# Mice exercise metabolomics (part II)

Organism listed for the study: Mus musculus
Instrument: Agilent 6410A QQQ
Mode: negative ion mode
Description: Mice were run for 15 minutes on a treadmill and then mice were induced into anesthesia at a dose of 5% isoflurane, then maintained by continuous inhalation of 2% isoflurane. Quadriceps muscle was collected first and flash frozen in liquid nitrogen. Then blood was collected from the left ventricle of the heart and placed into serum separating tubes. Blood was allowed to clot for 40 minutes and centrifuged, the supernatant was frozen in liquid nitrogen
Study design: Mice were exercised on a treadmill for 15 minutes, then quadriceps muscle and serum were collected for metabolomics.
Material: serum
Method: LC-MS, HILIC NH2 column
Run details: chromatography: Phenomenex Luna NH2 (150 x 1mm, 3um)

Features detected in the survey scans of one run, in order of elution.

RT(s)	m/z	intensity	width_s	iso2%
568	194.907	1.4e3	98	-
568	162.841	1.4e3	64	-
568	271.159	1.3e3	29	-
568	330.083	1.1e3	68	-
568	356.994	7.6e2	15	-
569	332.918	1.4e3	19	-
569	331.105	1.1e3	70	-
569	271.087	8.4e2	16	-
570	164.838	7.2e2	21	-
570	265.150	6.7e2	31	-
571	276.053	1.0e3	22	-
571	330.975	9.9e2	23	-
571	311.911	7.5e2	34	-
571	347.092	7.0e2	9	-
571	380.977	6.8e2	20	-
572	180.990	1.0e3	29	-
572	388.134	7.5e2	54	-
573	273.154	6.8e2	24	-
574	332.915	9.4e2	29	-
574	177.038	8.4e2	30	-
575	176.046	1.8e3	69	-
575	211.064	8.1e2	18	-
576	234.923	1.1e3	18	-
576	199.172	1.0e3	24	-
577	227.202	1.2e3	73	-
578	136.895	8.5e2	5	-
578	257.922	7.9e2	11	-
578	173.959	6.5e2	52	-
579	193.055	1.8e3	37	-
580	326.029	7.4e2	21	-
581	262.059	1.0e3	5	-
581	271.160	1.0e3	21	-
581	209.066	8.6e2	19	-
582	444.976	6.6e2	24	-
585	250.985	8.1e2	6	-
585	251.033	6.6e2	9	-
586	115.077	1.7e3	171	-
586	136.895	1.3e3	5	-
586	280.987	8.8e2	15	-
587	209.935	1.4e3	144	-
587	235.185	9.4e2	10	-
587	347.094	8.7e2	29	-
589	330.922	1.6e3	36	-
589	195.035	1.0e3	52	-
590	339.034	1.4e3	97	-
590	129.093	1.1e3	33	-
591	334.146	1.1e3	27	-
592	316.064	1.1e3	130	-
592	234.925	9.7e2	17	-
592	329.095	8.1e2	33	-
592	594.962	6.6e2	33	-
593	248.043	1.8e3	10	-
594	208.072	1.4e3	63	-
594	250.984	8.0e2	5	-
595	280.983	1.0e3	77	-
597	417.074	1.0e3	68	-
597	341.033	7.0e2	105	-
598	136.934	1.3e3	5	-
599	263.055	1.6e3	34	-
600	380.974	8.3e2	14	-
600	332.918	6.9e2	29	-
601	256.240	1.4e3	15	-
602	250.042	1.3e3	20	-
602	705.999	6.6e2	8	-
602	544.967	6.6e2	83	-
603	263.059	1.3e3	9	-
603	199.173	9.6e2	4	-
603	174.957	8.9e2	16	-
603	288.072	6.9e2	7	-
604	276.051	1.0e3	61	-
604	287.912	8.1e2	51	-
604	211.066	7.2e2	31	-
608	235.181	1.1e3	13	-
608	194.987	6.7e2	25	-
610	325.022	1.7e3	47	-
610	256.237	1.2e3	125	-
610	208.075	1.1e3	12	-
610	284.269	7.6e2	58	-
611	199.170	1.1e3	53	-
611	126.022	7.9e2	8	-
611	347.092	7.5e2	19	-
611	214.915	6.6e2	8	-
613	199.173	7.0e2	10	-
613	199.075	6.5e2	10	-
614	170.834	9.1e2	76	-
614	235.184	8.7e2	20	-
614	334.149	7.8e2	34	-
614	326.022	7.0e2	17	-
615	329.092	7.8e2	10	-
617	271.159	1.1e3	57	-
617	271.088	9.0e2	31	-
618	327.018	1.1e3	6	-
618	495.045	8.7e2	8	-
618	326.029	6.6e2	33	-
619	211.062	8.3e2	8	-
619	288.070	8.2e2	22	-
620	129.093	9.0e2	12	-
622	193.055	1.9e3	72	-
622	152.884	8.2e2	21	-
623	271.162	9.3e2	9	-
627	176.049	1.5e3	20	-
627	330.976	8.3e2	33	-
627	330.080	7.9e2	28	-
627	134.975	7.2e2	9	-
628	327.021	7.5e2	5	-
629	234.924	1.3e3	53	-
630	121.031	1.1e3	66	-
630	209.066	7.8e2	8	-
630	211.933	6.8e2	60	-
631	235.182	8.9e2	8	-
631	327.016	7.3e2	14	-
631	214.914	6.5e2	11	-
632	177.041	7.8e2	8	-
633	268.803	7.6e2	11	-
633	250.983	7.0e2	7	-
634	177.038	7.2e2	18	-
635	234.006	7.1e2	8	-
637	330.919	8.9e2	16	-
638	261.057	2.1e3	95	-
638	168.837	6.8e2	49	-
640	336.897	6.8e2	10	-
643	142.021	6.6e2	23	-
644	233.042	6.9e2	7	-
645	194.907	1.5e3	19	-
646	174.956	8.6e2	4	-
646	199.173	8.2e2	13	-
647	116.969	1.6e3	18	-
647	171.139	1.4e3	77	-
647	129.092	1.1e3	25	-
648	270.800	8.6e2	20	-
649	180.996	1.0e3	20	-
650	227.201	9.4e2	5	-
651	174.953	8.1e2	5	-
652	345.094	7.8e2	9	-
652	316.067	6.5e2	13	-
653	150.888	1.6e3	26	-
653	132.030	6.9e2	12	-
654	177.036	7.6e2	11	-
656	285.101	1.8e3	93	-
656	312.908	9.3e2	27	-
657	142.021	1.0e3	17	-
657	266.804	9.3e2	80	-
658	194.907	1.6e3	8	-
658	267.005	1.1e3	17	-
658	154.881	7.1e2	72	-
658	330.977	6.7e2	45	-
660	250.835	8.6e2	25	-
660	200.890	7.8e2	27	-
660	362.988	7.3e2	5	-
661	270.797	1.1e3	13	-
661	136.934	7.2e2	12	-
661	344.978	7.0e2	17	-
661	271.159	6.8e2	24	-
661	127.003	6.8e2	36	-
662	208.073	1.0e3	14	-
663	152.884	1.7e3	84	-
663	258.848	1.1e3	36	-
664	198.893	1.2e3	52	-
665	101.025	1.1e3	15	-
665	250.980	7.6e2	27	-
666	150.887	2.0e3	41	-
666	364.887	7.2e2	16	-
666	417.072	7.1e2	19	-
667	198.896	1.1e3	8	-
667	134.973	9.7e2	22	-
668	132.921	1.2e3	42	-
668	181.000	9.7e2	19	-
668	177.040	7.3e2	12	-
672	288.908	2.0e3	10	-
672	116.968	1.9e3	40	-
672	268.801	1.3e3	55	-
672	170.832	1.0e3	15	-
673	152.939	1.5e3	81	-
676	132.917	9.1e2	8	-
679	250.836	6.7e2	11	-
680	122.968	9.8e2	54	-
680	270.798	7.9e2	29	-
680	196.907	6.6e2	13	-
681	235.183	8.3e2	35	-
681	258.850	8.3e2	7	-
681	214.917	6.9e2	16	-
682	174.954	8.4e2	25	-
682	327.019	7.1e2	14	-
683	181.001	1.0e3	34	-
683	705.992	8.5e2	81	-
683	227.202	8.2e2	71	-
683	134.971	6.6e2	25	-
684	330.921	8.4e2	13	-
684	271.087	7.4e2	8	-
685	285.104	1.3e3	14	-
685	331.103	7.0e2	15	-
685	212.932	7.0e2	34	-
686	198.961	7.8e2	7	-
687	287.911	9.0e2	68	-
688	209.069	7.3e2	9	-
688	164.837	7.0e2	17	-
688	174.059	6.7e2	17	-
689	261.060	1.5e3	9	-
689	121.032	1.1e3	7	-
689	132.921	9.5e2	27	-
689	339.031	9.0e2	17	-
689	263.055	7.8e2	56	-
689	208.074	7.8e2	8	-
689	276.052	7.1e2	27	-
690	380.978	6.9e2	21	-
691	198.894	7.5e2	29	-
692	172.832	1.4e3	10	-
692	136.936	9.4e2	35	-
692	968.003	7.1e2	71	-
693	880.022	9.7e2	186	-
694	292.893	8.5e2	19	-
694	314.907	6.9e2	14	-
695	134.973	7.4e2	13	-
696	176.984	2.1e3	25	-
696	172.833	7.8e2	10	-
696	165.038	6.7e2	9	-
697	136.893	1.3e3	142	-
698	116.968	1.5e3	39	-
698	312.909	1.4e3	55	-
698	280.984	7.6e2	41	-
701	209.068	8.2e2	12	-
702	168.837	1.1e3	30	-
704	417.074	7.3e2	25	-
705	211.933	8.5e2	28	-
705	173.959	7.4e2	56	-
706	199.171	7.7e2	20	-
706	250.043	7.0e2	21	-
707	214.914	7.2e2	28	-
709	234.924	1.6e3	41	-
710	287.913	1.2e3	14	-
710	174.959	7.8e2	8	-
710	144.066	7.1e2	60	-
712	199.805	1.9e3	141	-
712	170.834	1.2e3	46	-
712	121.030	1.1e3	32	-
713	162.840	2.1e3	113	-
713	209.935	1.5e3	47	-
714	129.092	8.7e2	37	-
715	230.989	7.9e2	19	-
717	287.910	1.5e3	13	-
717	195.032	8.8e2	9	-
718	250.980	9.0e2	23	-
719	176.982	1.3e3	12	-
719	196.904	7.9e2	28	-
720	258.921	2.1e3	52	-
720	292.894	1.2e3	13	-
720	268.901	8.4e2	21	-
720	192.068	6.8e2	20	-
721	233.925	1.8e3	51	-
721	174.955	1.0e3	37	-
721	235.182	8.3e2	17	-
721	164.835	7.6e2	11	-
721	288.070	7.0e2	6	-
722	173.957	6.9e2	13	-
723	115.079	1.3e3	10	-
723	172.832	1.1e3	30	-
723	250.038	7.0e2	5	-
723	314.906	6.9e2	11	-
724	364.889	9.4e2	43	-
724	199.170	6.8e2	11	-
726	176.985	1.3e3	8	-
726	170.834	1.2e3	9	-
726	136.936	1.0e3	16	-
726	195.037	8.1e2	10	-
726	310.905	7.3e2	7	-
726	209.068	6.6e2	6	-
727	325.019	1.8e3	47	-
727	234.922	1.6e3	27	-
727	212.928	7.0e2	21	-
727	316.061	7.0e2	13	-
728	121.029	8.3e2	6	-
729	248.043	1.4e3	16	-
730	327.019	8.1e2	41	-
732	417.077	6.5e2	8	-
733	310.908	9.9e2	4	-
733	132.875	7.5e2	6	-
733	168.843	7.3e2	5	-
734	489.282	6.7e2	16	-
736	223.046	7.2e2	7	-
737	997.014	1.2e3	6	-
737	285.101	1.1e3	8	-
738	250.984	1.1e3	12	-
738	150.888	7.7e2	17	-
738	152.936	7.4e2	4	-
739	193.055	1.1e3	75	-
739	208.073	9.6e2	30	-
739	288.071	9.3e2	10	-
740	209.935	1.7e3	8	-
740	115.078	1.4e3	74	-
741	92.929	1.4e3	23	-
741	417.071	7.0e2	48	-
741	326.025	7.0e2	13	-
741	250.043	6.9e2	6	-
741	130.993	6.6e2	14	-
741	501.265	6.5e2	16	-
742	170.834	1.5e3	37	-
742	116.969	9.5e2	7	-
742	152.884	7.7e2	41	-
743	705.992	8.5e2	46	-
743	122.968	7.5e2	16	-
743	316.069	7.5e2	15	-
744	635.355	7.1e2	47	-
744	180.996	6.5e2	9	-
745	129.093	8.4e2	41	-
746	214.915	8.1e2	20	-
747	143.109	1.5e3	162	-
747	331.106	1.1e3	29	-
747	271.160	9.6e2	44	-
747	94.926	9.6e2	29	-
747	168.838	8.6e2	18	-
749	327.018	1.3e3	19	-
749	164.837	1.1e3	20	-
749	195.037	1.1e3	9	-
749	330.921	1.0e3	26	-
750	59.015	2.1e3	33	-
750	285.100	1.4e3	62	-
750	116.967	1.0e3	33	-
750	132.870	7.8e2	22	-
750	235.184	6.5e2	14	-
752	470.254	1.1e3	31	-
754	513.293	7.1e2	59	-
756	345.090	1.7e3	84	-
756	347.092	6.8e2	31	-
757	517.271	7.4e2	12	-
758	263.055	1.1e3	50	-
758	137.036	9.0e2	24	-
759	339.035	1.7e3	110	-
759	214.919	7.1e2	6	-
760	256.238	1.2e3	46	-
760	292.891	1.2e3	32	-
760	331.104	1.2e3	37	-
760	168.836	8.7e2	26	-
760	472.250	8.7e2	28	-
760	316.063	8.5e2	27	-
760	489.280	7.1e2	26	-
761	248.045	1.7e3	61	-
761	330.927	1.1e3	6	-
761	329.091	8.3e2	25	-
761	250.042	8.0e2	20	-
762	132.869	7.6e2	19	-
762	174.832	6.9e2	33	-
763	347.090	8.4e2	40	-
763	116.964	7.4e2	20	-
763	201.802	6.7e2	52	-
765	136.894	9.9e2	9	-
765	208.076	7.0e2	6	-
766	290.907	7.1e2	35	-
766	130.992	6.9e2	16	-
766	192.069	6.6e2	11	-
767	157.125	2.0e3	209	-
767	174.955	1.3e3	36	-
767	172.832	1.2e3	74	-
768	233.925	2.2e3	45	-
768	334.147	8.1e2	51	-
768	635.358	7.5e2	31	-
768	235.181	7.1e2	6	-
768	284.267	6.6e2	38	-
769	161.843	1.2e3	62	-
770	330.082	1.1e3	47	-
770	276.048	9.0e2	23	-
771	180.992	6.9e2	13	-
772	336.898	1.2e3	37	-
773	366.886	7.9e2	41	-
773	423.094	7.4e2	49	-
774	330.926	1.1e3	17	-
775	470.256	1.1e3	47	-
775	330.919	1.1e3	14	-
775	209.067	6.8e2	20	-
775	250.045	6.7e2	10	-
775	332.082	6.6e2	20	-
777	327.018	1.4e3	59	-
777	806.989	1.0e3	51	-
777	388.133	7.7e2	43	-
777	257.821	7.5e2	31	-
778	173.959	9.7e2	19	-
778	341.032	7.8e2	29	-
779	176.047	1.1e3	89	-
779	501.265	8.0e2	48	-
781	503.275	8.3e2	31	-
782	285.103	1.2e3	7	-
782	290.910	9.6e2	24	-
782	326.025	8.1e2	48	-
782	168.839	7.9e2	29	-
782	94.926	6.6e2	37	-
783	310.902	1.0e3	34	-
784	195.034	1.0e3	39	-
784	208.073	7.6e2	36	-
785	136.892	1.5e3	42	-
785	314.906	9.1e2	40	-
786	196.904	1.0e3	78	-
787	258.923	2.2e3	83	-
787	330.921	1.2e3	11	-
787	330.084	8.6e2	29	-
787	116.965	8.1e2	25	-
788	276.051	1.2e3	14	-
789	159.846	1.2e3	48	-
789	271.156	8.2e2	11	-
790	316.066	1.0e3	19	-
790	332.918	8.0e2	7	-
790	180.992	6.7e2	14	-
